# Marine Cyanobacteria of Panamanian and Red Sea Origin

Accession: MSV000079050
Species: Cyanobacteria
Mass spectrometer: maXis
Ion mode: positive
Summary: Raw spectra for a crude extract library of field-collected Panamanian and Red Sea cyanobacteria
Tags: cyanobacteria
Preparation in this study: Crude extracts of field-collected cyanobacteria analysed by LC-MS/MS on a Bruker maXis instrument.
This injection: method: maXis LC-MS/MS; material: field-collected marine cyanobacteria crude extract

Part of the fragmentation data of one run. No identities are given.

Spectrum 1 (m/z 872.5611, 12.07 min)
>50%:
872.553
15-50%:
326.175	344.187
4-15%:
184.074	280.168	298.177	317.182	327.167	328.186	345.191	354.174	365.193	372.183	373.184	390.191	408.198	446.250	533.256	580.354	593.273	594.280	605.408	620.422	700.415	701.398	753.509	812.523	813.540	870.587
<4%:
355.176	391.195	405.229	429.251	592.279	791.586	814.555

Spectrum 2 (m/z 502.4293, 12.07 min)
>50%:
502.424
4-15%:
456.378	484.453	488.447
<4%:
133.103	148.120	211.177	228.017	260.240	278.141	395.743	400.155	402.328	407.333	499.368	500.406

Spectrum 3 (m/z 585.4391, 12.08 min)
>50%:
225.075	585.434
15-50%:
133.064	161.060	179.070	189.057	207.065	226.081	281.138	299.149	411.272
4-15%:
105.071	137.888	151.074	181.086	190.057	192.142	197.080	201.084	208.072	218.197	243.084	282.145	300.151	301.155	337.207	355.206	412.277	483.380	525.419	542.454	565.476	567.461	583.407	583.503	583.587

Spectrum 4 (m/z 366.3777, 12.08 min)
>50%:
284.295	366.373
4-15%:
197.189	285.300	364.322	364.364

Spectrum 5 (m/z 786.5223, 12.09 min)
>50%:
786.512
15-50%:
300.158	318.170	346.165
4-15%:
254.153	272.166	273.153	282.152	284.163	310.138	328.157	347.169	364.176	420.239	531.293	554.343	614.365	666.468	667.473	674.389	705.545	726.492	727.507	728.521
<4%:
184.077	237.124	255.142	291.121	375.232	403.219	502.249	593.404	615.389	675.391	783.430	783.545

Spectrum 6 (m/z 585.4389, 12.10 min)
>50%:
225.076	281.136	585.434
15-50%:
133.067	179.071	207.065	226.078	278.286	282.143	299.149	337.202	355.211	411.272	583.399
4-15%:
105.071	135.078	151.052	151.074	161.060	189.058	195.200	208.079	225.129	236.238	265.128	305.269	382.271	412.276	499.319	523.408	566.563	582.412	582.484	583.126	583.345	583.455

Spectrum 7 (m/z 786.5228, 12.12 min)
>50%:
786.513
15-50%:
346.165	726.492
4-15%:
254.153	282.149	300.160	318.170	328.150	347.171	364.175	554.342	614.364	666.473	667.471	674.385	727.500
<4%:
199.076	256.171	272.167	273.161	283.154	284.165	301.163	365.177	420.239	442.221	502.245	531.288	555.344	610.404	615.374	670.427	675.392	705.541	728.504	784.516

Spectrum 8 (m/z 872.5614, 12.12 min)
>50%:
872.551
4-15%:
249.215	280.168	308.166	326.174	344.183	354.174	372.175	390.190	533.252	592.266	593.272	594.282	595.287	640.382	701.394	752.508	760.429	812.532	813.544	869.572	869.623
<4%:
123.086	298.181	327.174	337.160	346.174	397.196	405.235	507.296	581.365	692.493	791.573	792.589	817.490	870.601

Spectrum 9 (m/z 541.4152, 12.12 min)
>50%:
517.413	539.328	539.420
15-50%:
122.099	133.102	137.129	145.103	209.078	312.216	337.280	441.294	442.206	456.223	457.222	469.200	497.272	499.396	502.409	521.490	524.509	525.410	526.414	538.402	538.539	539.251	539.488

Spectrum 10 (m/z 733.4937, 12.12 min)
>50%:
733.485
15-50%:
146.115	235.096	279.081	561.339	730.524	730.582	731.557
4-15%:
93.073	142.062	159.113	175.077	180.101	191.150	215.102	219.223	233.085	280.088	286.928	305.104	337.098	368.262	449.210	450.227	491.217	562.342	621.373	630.453	631.412	633.442	671.754	673.477	674.466	681.355	730.389	730.661

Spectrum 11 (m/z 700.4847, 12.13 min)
>50%:
700.475
15-50%:
320.149
4-15%:
123.090	146.121	147.073	153.175	201.132	214.158	230.148	247.096	247.148	249.196	256.136	261.109	265.101	267.086	274.145	275.127	292.156	302.139	306.204	321.151	348.209	400.163	416.202	419.279	420.239	502.872	528.334	529.326	588.356	640.455	641.461	645.441	697.561	698.696

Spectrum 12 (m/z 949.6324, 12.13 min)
>50%:
949.623
4-15%:
163.111	213.163	233.122	255.210	425.211	444.233	498.276	505.208	505.437	535.330	567.248	604.292	605.410	607.257	608.259	653.298	653.415	671.197	681.386	723.430	789.588	792.486	945.596	946.612	947.613	947.757
<4%:
253.201	507.435	593.286	597.202	671.309	682.379	945.684

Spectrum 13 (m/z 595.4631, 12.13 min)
>50%:
338.199
15-50%:
121.064	122.095	146.130	150.091	163.120	192.138	193.141	218.117	248.057	262.019	264.125	282.132	294.054	294.087	304.122	312.325	336.178	339.190	344.160	351.135	376.174	377.112	448.317	488.291	509.345	577.458	578.594	579.472	580.453	582.485	592.374	592.533	593.328	593.405	593.475

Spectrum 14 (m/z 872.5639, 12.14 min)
>50%:
372.181	593.274
15-50%:
280.169	326.173	329.193	344.189	355.171	373.183	390.189	391.188	433.309	507.303	533.255	534.256	592.258	594.284	754.535	760.421	809.552	812.524	813.548	814.539	869.582	870.591
4-15%:
199.224	293.174	364.190	387.240	446.260	489.296	546.817	619.432	791.572	792.561	855.582	868.543

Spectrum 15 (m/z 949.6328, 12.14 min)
>50%:
949.622
4-15%:
221.121	425.212	547.400	671.187	672.178	681.372	682.372	889.631	946.593	947.583	947.970
<4%:
146.115	255.137	338.400	447.387	503.240	523.258	538.267	551.419	561.359	565.239	593.395	611.158	641.201	673.172	693.456	695.462	698.443	779.510	945.590	945.724	946.658

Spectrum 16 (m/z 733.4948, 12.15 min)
>50%:
733.486
15-50%:
561.339	731.571
4-15%:
122.100	133.112	146.122	165.064	189.092	233.104	279.085	280.089	281.071	293.133	297.093	449.215	464.268	509.235	562.347	618.399	621.363	622.365	673.471	673.523	674.469	713.541	729.516	730.516
<4%:
235.094	481.391	507.263	521.312	604.465	605.459	619.400	634.462	730.391

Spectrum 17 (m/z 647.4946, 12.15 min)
>50%:
262.258	263.260	264.267	630.613	632.617	645.444	645.508
15-50%:
146.118	161.183	167.091	177.162	187.112	252.269	253.145	268.168	282.281	290.292	298.174	340.291	346.275	379.204	407.288	489.320	496.250	602.415	628.599	629.599	630.458	631.410	631.631	633.634	644.377	644.485	645.588

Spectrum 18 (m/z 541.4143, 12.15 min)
>50%:
541.406
15-50%:
539.436
4-15%:
108.083	119.081	122.098	125.132	146.116	149.132	159.092	165.087	181.124	213.165	301.221	371.368	425.430	439.300	496.403	497.356	498.276	500.216	501.403	503.418	520.497	520.897	521.434	522.224	522.401	522.461	526.424	531.742	538.542	539.256	539.332

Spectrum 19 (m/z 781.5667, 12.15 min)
>50%:
300.161	318.168	346.166	726.493
15-50%:
184.072	254.156	272.169	282.148	328.155	364.179	420.239	554.351	614.366	666.472	779.572
4-15%:
228.138	228.188	245.158	284.172	302.143	347.171	356.232	421.239	498.288	532.358	553.334	593.386	612.391	613.330	615.354	674.386	704.511	725.563	727.495	778.552	779.714

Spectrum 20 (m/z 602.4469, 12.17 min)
>50%:
602.440
15-50%:
225.076	600.424
4-15%:
207.066	321.129	378.186	411.266	433.256	490.309	491.315	493.275	545.378	546.380	599.445	600.477
<4%:
142.062	177.056	177.090	179.073	179.185	208.069	209.081	210.080	221.798	222.130	233.026	281.144	337.235	381.152	434.245	456.335	468.339	474.323	494.274	515.300	523.408

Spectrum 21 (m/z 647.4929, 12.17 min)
>50%:
647.485
15-50%:
264.269	630.619	645.446	645.500
4-15%:
96.110	139.116	145.100	146.116	151.145	200.095	262.255	282.280	297.117	366.129	461.327	503.361	507.247	521.370	523.335	603.468	605.360	614.620	628.608	631.608	632.627	633.332	633.635	644.445	644.486	644.577	645.603

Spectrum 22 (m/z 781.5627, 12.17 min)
>50%:
346.164	726.490
15-50%:
184.074	254.152	282.148	300.156	318.171	328.156	614.367	666.467	674.379	704.502	779.563	781.556
4-15%:
125.004	146.120	173.090	272.161	273.150	284.161	301.160	329.157	339.220	347.166	364.178	402.224	420.244	453.277	476.289	531.286	640.402	640.437	670.430	727.497	757.344	778.555

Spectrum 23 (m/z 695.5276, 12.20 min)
>50%:
320.150	528.329
15-50%:
228.138	246.149	256.132	274.146	292.153	302.137	394.226	416.203	506.345	588.353	640.453
4-15%:
137.057	165.051	201.149	229.125	284.127	321.154	376.218	395.219	442.322	445.261	503.249	504.243	507.354	564.302	565.248	566.240	584.381	607.293	618.468	691.510	692.467	692.522	693.521

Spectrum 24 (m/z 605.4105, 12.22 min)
>50%:
603.458
15-50%:
490.314	545.378	602.434
4-15%:
97.101	107.083	116.071	146.120	153.053	177.055	204.137	207.061	225.077	244.146	280.262	311.301	321.132	327.191	360.285	378.187	379.199	384.006	407.326	463.291	474.313	477.324	480.332	493.283	505.437	547.407	587.457	590.491	590.588	601.419	603.340	603.560

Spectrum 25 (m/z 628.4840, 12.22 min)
>50%:
146.118	147.090	161.059	163.076	165.880	181.049	207.062	253.074	413.904	419.275	420.312	460.427	539.435	580.535	625.351	625.458	625.539	626.488	626.634
15-50%:
144.080	189.162	235.054	263.236	271.079	279.147	283.242	367.252	519.350	607.465	607.505	625.412	626.349	626.541	626.934

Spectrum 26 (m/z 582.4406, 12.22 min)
>50%:
582.434
15-50%:
579.423
4-15%:
166.121	168.033	181.045	196.140	216.183	225.076	262.259	282.137	315.167	451.368	538.421	541.375	561.507	564.474	565.469	566.428	566.502	567.435	567.494	579.503	580.238	580.425	580.613
<4%:
199.092	260.242	261.236	278.284	469.254	544.435	565.419	579.321	580.560

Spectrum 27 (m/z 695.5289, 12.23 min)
>50%:
274.144	320.148	528.334	640.454
15-50%:
173.055	182.081	201.125	228.138	246.149	256.131	292.153	302.138	303.142	338.157	376.212	394.222	395.213	416.205	445.250	476.233	503.241	506.349	507.359	588.354	607.287	608.288	691.517	692.454	692.519	695.526
4-15%:
228.175	229.121	501.318	649.316	693.482	693.610

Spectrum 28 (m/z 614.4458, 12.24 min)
>50%:
614.438
15-50%:
390.186	502.314	503.317
4-15%:
105.069	107.083	118.089	122.095	123.121	125.133	133.095	146.117	149.058	163.151	193.092	210.138	241.169	279.166	391.196	428.249	482.323	504.318	558.380	559.398	571.396	573.387	594.576	597.287	599.413	611.287	611.391	611.435	611.542	612.357	612.443	612.564

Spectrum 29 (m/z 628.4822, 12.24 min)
>50%:
628.475
15-50%:
181.051	253.070
4-15%:
122.096	128.105	129.957	156.076	163.072	164.072	181.085	183.109	221.044	224.034	225.082	235.059	236.066	254.076	262.135	271.081	312.162	420.312	447.394	465.436	527.413	581.379	625.463	625.513	626.346	626.421	626.469
<4%:
179.064	205.107	222.137	253.144	273.152	589.460

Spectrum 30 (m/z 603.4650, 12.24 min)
>50%:
603.456
15-50%:
156.068	600.439	601.433	601.463
4-15%:
66.956	131.085	147.044	152.148	165.084	179.067	225.074	236.170	251.139	281.140	301.186	360.286	365.246	376.176	378.183	463.298	477.316	488.296	490.316	491.302	494.280	507.457	512.394	519.368	519.427	556.500	572.513	583.437	590.493

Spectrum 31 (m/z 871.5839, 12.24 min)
>50%:
593.273	871.577
15-50%:
533.254	534.253	592.260
4-15%:
135.118	179.102	308.166	326.176	327.171	345.188	354.168	355.173	355.247	372.173	373.191	390.189	474.353	479.304	497.293	519.232	542.152	560.237	594.281	595.282	619.436	639.274	663.437	791.582	813.558	814.573	867.568	868.463	868.561	869.601	869.686

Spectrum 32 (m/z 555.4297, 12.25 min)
>50%:
262.251	552.422	553.418
15-50%:
250.246	264.268	511.402	514.410	540.474	541.488	553.282
4-15%:
100.077	119.088	122.097	133.104	145.107	146.117	183.115	185.134	261.041	263.182	263.254	280.263	329.265	360.311	442.335	460.752	512.402	513.407	515.418	516.421	522.466	534.481	535.416	539.463	547.440	552.632

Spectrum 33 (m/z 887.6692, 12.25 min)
>50%:
887.659
15-50%:
885.599
4-15%:
136.100	143.104	145.121	146.128	189.099	227.199	276.156	277.182	290.244	345.287	346.844	393.215	395.127	443.442	466.447	467.410	519.371	559.464	605.400	607.266	663.397	674.437	765.724	773.513	775.532	797.342	827.576	828.557	829.585	831.555	883.635	883.760	883.812	885.126

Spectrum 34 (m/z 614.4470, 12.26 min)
>50%:
614.439
15-50%:
502.315
4-15%:
390.187	446.249	503.316
<4%:
66.069	118.126	121.098	122.095	145.102	146.120	149.057	175.073	205.131	239.090	295.151	316.110	334.124	334.158	335.228	372.180	391.195	411.382	428.239	504.318	505.368	513.394	558.375	559.391	575.388	611.309	611.470	611.505	612.422	612.470

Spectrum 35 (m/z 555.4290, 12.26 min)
>50%:
555.422
15-50%:
552.424	553.429
4-15%:
245.228	262.254	264.263	443.382	540.477	541.481	553.290
<4%:
109.100	119.085	122.101	196.985	250.258	251.191	285.172	305.231	315.161	433.305	464.246	513.403	534.465	541.406	549.262	552.539

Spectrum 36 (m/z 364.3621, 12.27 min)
>50%:
364.358
4-15%:
79.034	154.999	168.878	184.076	257.879	284.295	347.166

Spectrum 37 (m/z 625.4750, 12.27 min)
>50%:
181.048	253.071
15-50%:
163.074	207.066	209.080	235.058	254.075	264.267	271.082	383.205	604.602	605.606	623.519
4-15%:
133.106	146.116	153.055	161.062	179.072	181.087	182.054	225.084	236.061	237.244	265.270	272.081	282.285	384.212	395.304	495.331	542.231	610.474	622.374	622.444	622.495	623.436	625.468

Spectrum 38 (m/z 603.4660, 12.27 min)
>50%:
600.431	600.476	601.469
15-50%:
113.023	122.093	135.118	146.120	156.078	175.152	187.085	225.073	225.119	243.125	264.266	303.181	346.302	351.176	360.295	434.262	504.430	507.448	546.452	555.411	561.410	563.389	583.503	585.411	585.504	588.538	590.556	599.869	600.358	600.530	601.271	601.327

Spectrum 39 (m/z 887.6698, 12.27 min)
>50%:
887.663
15-50%:
885.598
4-15%:
145.121	146.115	183.120	204.144	264.142	282.310	307.073	331.124	331.216	337.144	349.132	377.236	401.280	422.197	431.325	436.195	443.451	447.220	515.232	528.368	646.394	647.440	663.421	773.539	775.537	776.534	777.544	826.619	831.567	833.516	884.489	884.611	884.722

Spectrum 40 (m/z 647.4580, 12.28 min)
>50%:
647.450
15-50%:
535.323
4-15%:
423.200	536.328	537.332
<4%:
135.115	146.118	201.163	252.268	262.255	263.259	264.269	265.269	280.268	282.281	297.098	311.074	405.190	406.199	418.261	424.203	425.216	507.322	517.321	518.318	519.314	615.626	628.617	631.622	632.542	632.619	643.504	644.433	645.420	645.483	645.593
